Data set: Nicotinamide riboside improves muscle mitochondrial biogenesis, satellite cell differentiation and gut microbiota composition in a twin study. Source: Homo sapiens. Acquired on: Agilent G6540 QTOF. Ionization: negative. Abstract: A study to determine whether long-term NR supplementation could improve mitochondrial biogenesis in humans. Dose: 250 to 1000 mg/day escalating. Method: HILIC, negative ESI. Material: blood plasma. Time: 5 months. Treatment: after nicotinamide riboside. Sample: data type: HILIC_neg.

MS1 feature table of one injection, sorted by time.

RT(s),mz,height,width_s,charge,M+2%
44,963.017,1.0e3,5,-,-
44,252.988,1.4e3,10,-,-
44,794.535,1.3e3,9,-,-
44,178.880,1.3e3,7,-,-
44,742.536,1.3e3,6,-,-
44,818.541,1.1e3,7,-,-
45,792.531,1.3e3,11,-,-
45,871.548,1.1e3,5,-,-
46,885.005,1.1e3,23,-,-
46,747.003,1.3e3,19,-,-
46,615.243,1.1e3,7,-,-
46,989.007,1.1e3,13,-,-
47,903.013,1.1e3,10,-,-
48,870.548,1.4e3,12,-,-
49,867.004,1.3e3,9,-,-
49,560.993,1.3e3,10,-,-
49,649.005,1.2e3,5,-,-
49,896.560,1.1e3,11,-,-
49,734.986,1.0e3,6,-,-
50,804.992,1.1e3,7,-,-
51,671.006,1.2e3,5,-,-
51,624.991,1.4e3,7,-,-
52,709.006,1.2e3,5,-,-
52,330.991,1.1e3,4,-,-
54,291.007,1.2e3,5,-,-
54,853.007,1.2e3,22,-,-
54,362.990,1.4e3,10,-,-
55,817.009,1.1e3,9,-,-
55,897.002,1.1e3,8,-,-
55,236.979,1.0e3,3,-,-
56,765.009,1.1e3,6,-,-
57,773.581,1.5e3,4,1,-
57,436.992,1.4e3,10,-,-
58,304.987,1.3e3,4,-,-
58,855.003,1.2e3,46,-,-
58,791.572,1.2e3,2,-,-
58,266.993,1.1e3,10,-,-
60,723.002,1.3e3,33,-,-
60,943.003,1.1e3,13,-,-
62,727.003,1.3e3,31,-,-
62,983.004,1.3e3,11,-,-
62,844.992,1.3e3,8,-,-
62,1033.992,1.3e3,24,-,-
62,799.003,1.2e3,37,-,-
62,771.005,1.2e3,17,-,-
62,951.015,1.2e3,13,-,-
62,843.002,1.1e3,9,-,-
62,875.006,1.1e3,6,-,-
62,955.010,1.1e3,23,-,-
62,755.002,1.5e3,45,-,-
62,709.001,1.5e3,28,1,108
62,779.001,1.4e3,21,-,-
62,761.003,1.4e3,10,-,-
62,717.517,1.4e3,4,-,-
62,282.992,1.3e3,18,-,-
62,861.005,1.3e3,61,-,-
62,865.005,1.2e3,43,-,-
62,821.003,1.2e3,31,-,-
62,791.001,1.2e3,23,-,-
62,919.003,1.2e3,42,-,-
62,155.874,1.2e3,2,-,-
62,939.011,1.1e3,21,-,-
62,847.004,1.1e3,56,-,-
62,132.868,1.1e3,4,-,-
62,206.990,1.1e3,40,-,-
62,891.004,1.1e3,29,-,-
62,246.983,1.0e3,7,-,-
62,1003.008,1.0e3,31,-,-
62,877.007,1.0e3,48,-,-
62,1009.011,1.0e3,7,-,-
63,631.003,1.5e3,5,-,-
63,701.002,1.5e3,53,-,-
63,747.002,1.4e3,22,-,-
63,731.000,1.4e3,29,-,-
63,745.003,1.4e3,7,-,-
63,134.865,1.4e3,4,-,-
63,671.004,1.3e3,8,-,-
63,278.992,1.3e3,13,-,-
63,781.001,1.2e3,56,-,-
63,777.005,1.2e3,40,-,-
63,735.012,1.2e3,4,-,-
63,146.988,1.2e3,11,-,-
63,759.003,1.2e3,35,-,-
63,875.000,1.1e3,8,-,-
65,392.986,1.3e3,5,-,-
65,811.003,1.2e3,54,-,-
66,715.001,1.4e3,36,-,-
66,949.003,1.1e3,8,-,-
66,647.001,1.2e3,7,-,-
66,286.988,1.2e3,2,-,-
66,240.989,1.2e3,6,-,-
67,476.990,1.3e3,9,-,-
68,516.991,1.5e3,5,-,-
68,278.988,1.0e3,2,-,-
69,558.330,1.4e3,2,-,-
69,588.330,1.4e3,4,-,-
69,741.002,1.3e3,43,-,-
70,117.019,1.5e3,2,-,-
70,524.334,1.2e3,3,-,-
70,328.993,1.2e3,13,-,-
71,556.318,1.5e3,2,-,-
71,554.992,1.4e3,7,-,-
71,266.991,1.2e3,17,-,-
71,849.006,1.2e3,40,-,-
71,805.015,1.1e3,5,-,-
71,320.991,1.4e3,6,-,-
71,625.001,1.3e3,10,-,-
71,661.006,1.2e3,12,-,-
71,745.000,1.2e3,29,-,-
71,667.002,1.1e3,9,-,-
72,831.002,1.2e3,42,-,-
72,841.002,1.1e3,7,-,-
73,641.005,1.3e3,4,-,-
73,809.005,1.2e3,20,-,-
74,795.001,1.1e3,7,-,-
74,366.993,1.5e3,63,-,-
75,538.315,1.4e3,5,-,-
75,656.322,1.4e3,2,-,-
76,592.361,1.4e3,3,-,-
76,793.003,1.1e3,38,-,-
76,835.002,1.1e3,20,-,-
76,508.341,1.2e3,2,-,-
76,779.009,1.1e3,4,-,-
77,1111.691,1.1e3,3,-,-
77,825.003,1.1e3,12,-,-
77,957.009,1.0e3,31,-,-
77,615.004,1.4e3,8,-,-
77,765.009,1.1e3,17,-,-
78,506.326,1.1e3,3,-,-
78,270.988,1.1e3,7,-,-
78,691.006,1.1e3,15,-,-
79,455.001,1.4e3,5,-,-
79,771.006,1.2e3,8,-,-
79,669.006,1.1e3,7,-,-
79,761.003,1.1e3,23,-,-
79,1085.677,1.1e3,2,-,-
80,803.005,1.0e3,30,-,-
81,719.011,1.5e3,7,-,-
81,1554.993,1.1e3,2,-,-
81,528.992,1.4e3,10,-,-
81,1025.631,1.3e3,4,-,-
81,288.993,1.3e3,9,-,-
81,613.005,1.2e3,7,-,-
82,1103.646,1.3e3,5,-,-
82,558.992,1.3e3,8,-,-
82,821.002,1.2e3,47,-,-
82,557.320,1.1e3,10,-,-
82,743.008,1.1e3,2,-,-
83,478.993,1.4e3,31,-,-
84,843.002,1.2e3,24,-,-
84,791.002,1.1e3,42,-,-
85,526.316,1.4e3,4,-,-
85,639.000,1.2e3,25,-,-
85,677.006,1.2e3,2,-,-
85,651.000,1.5e3,15,-,-
85,360.993,1.2e3,10,-,-
85,853.011,1.2e3,10,-,-
85,239.000,1.0e3,5,-,-
85,935.006,1.0e3,34,-,-
86,284.993,1.4e3,24,-,-
86,601.002,1.4e3,20,-,-
86,789.005,1.3e3,40,-,-
86,349.001,1.2e3,4,-,-
86,811.004,1.2e3,24,-,-
86,901.016,1.1e3,9,-,-
86,879.001,1.1e3,31,-,-
87,286.989,1.4e3,28,-,-
87,278.990,1.2e3,28,-,-
87,751.002,1.2e3,24,-,-
87,621.002,1.4e3,6,-,-
87,280.985,1.4e3,6,-,-
87,212.993,1.3e3,19,-,-
87,923.004,1.1e3,37,-,-
87,837.002,1.0e3,47,-,-
88,683.000,1.5e3,43,-,-
88,569.000,1.4e3,18,-,-
88,749.005,1.2e3,31,-,-
88,817.002,1.1e3,75,-,-
88,841.003,1.1e3,33,-,-
88,795.006,1.2e3,18,-,-
88,266.988,1.2e3,6,-,-
88,330.991,1.2e3,12,-,-
88,829.003,1.1e3,41,-,-
88,813.004,1.0e3,9,-,-
88,783.006,1.0e3,8,-,-
89,671.002,1.4e3,18,-,-
89,666.991,1.3e3,7,-,-
89,925.004,1.1e3,9,-,-
89,971.007,1.0e3,40,-,-
89,135.030,1.0e3,4,-,-
90,546.218,1.3e3,2,-,-
90,709.001,1.2e3,78,-,-
90,362.991,1.4e3,12,-,-
90,903.003,1.3e3,18,-,-
90,773.003,1.3e3,54,-,-
90,691.006,1.2e3,4,-,-
90,256.991,1.1e3,5,-,-
91,634.991,1.3e3,9,-,-
91,294.688,1.3e3,2,-,-
91,478.989,1.2e3,4,-,-
